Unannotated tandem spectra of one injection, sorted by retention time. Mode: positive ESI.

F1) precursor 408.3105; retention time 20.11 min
104.0946 59
113.8664 64
120.0236 197
123.9896 58
139.1371 63
221.0678 73
229.1401 66
251.0471 92
278.8341 79
286.9691 61
345.3379 61
345.8508 122
346.3277 58
362.8918 121
363.2528 603
389.8047 298
390.9110 999
391.1624 94

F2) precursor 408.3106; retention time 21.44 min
104.9538 59
120.0234 183
122.0705 58
174.8977 64
210.0638 64
232.9062 61
235.7800 61
237.1516 67
239.1007 62
245.2284 63
251.0471 219
324.0269 60
360.3960 56
363.1714 89
363.2523 135
389.8046 231
390.9108 999
395.7759 51

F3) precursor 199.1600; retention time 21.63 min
51.9491 107
65.0247 113
115.0214 119
115.1117 118
120.0237 304
154.9191 247
157.1007 115
169.9299 999
170.9140 418
171.0919 378
171.1571 536
171.9692 122
172.1000 173
180.8994 188
181.1418 183
182.0605 180
182.1173 184
195.9290 139

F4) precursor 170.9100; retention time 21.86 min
61.0659 199
62.9729 183
72.8865 232
94.9434 211
116.0220 207
120.0236 999
129.9587 530
147.8737 288
152.9037 888

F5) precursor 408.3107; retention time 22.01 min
108.8916 50
120.0236 246
138.0103 51
180.9251 54
204.9337 48
251.0455 67
259.8145 46
267.2435 50
275.2289 47
302.1484 45
309.3285 48
345.8257 79
363.2531 364
389.8047 193
390.9109 999
391.0509 59
392.3175 55
394.3254 53

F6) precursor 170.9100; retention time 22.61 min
66.0207 162
67.0767 216
79.9141 201
93.8659 163
111.1280 193
120.0236 999
141.1472 281
147.9691 233
152.9035 427
163.1130 202

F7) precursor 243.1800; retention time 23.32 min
173.1229 104
193.1385 999
196.9535 161
215.1516 189
225.1597 123
226.1438 250

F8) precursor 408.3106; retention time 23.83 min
120.0238 241
133.0071 69
173.8015 73
209.9312 66
221.9756 74
251.0466 311
265.7651 70
318.7910 146
338.3647 75
344.8650 72
346.7227 71
362.8916 127
363.2534 574
364.8619 67
389.8057 378
390.9108 999
391.1588 92
396.1242 78

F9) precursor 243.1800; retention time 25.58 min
123.1168 266
173.1228 139
181.9298 103
193.1385 999
196.9536 387
197.9615 68
198.9693 43
214.9639 49
215.1516 205
225.1597 365
226.1438 871
227.9357 104

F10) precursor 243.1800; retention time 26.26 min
120.0237 54
123.1168 184
173.1229 107
181.9300 124
193.1386 999
196.9535 349
197.9614 43
214.9637 51
215.1516 206
225.1597 416
226.1438 881
227.9356 105

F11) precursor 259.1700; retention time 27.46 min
100.1121 177
117.1387 46
209.1649 999
210.1489 142
227.1755 525
242.1388 222
242.1750 45

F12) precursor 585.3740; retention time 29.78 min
202.1077 131
203.1107 60
284.1860 420
285.1894 372
302.1965 117
303.2003 92
385.2701 262
386.2737 428
402.2127 243
403.2160 317
467.3486 126
468.3518 600
485.3589 200
486.3624 999
525.3259 66

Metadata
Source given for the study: environmental samples
MS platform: LTQ Orbitrap Velos Pro
Sample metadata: time: day 7; material: stream water; setting: Alex Branch stream; microcosm type: abiotic; health: hydraulic fracturing impacted; treatment: DBNPA biocide
Dataset: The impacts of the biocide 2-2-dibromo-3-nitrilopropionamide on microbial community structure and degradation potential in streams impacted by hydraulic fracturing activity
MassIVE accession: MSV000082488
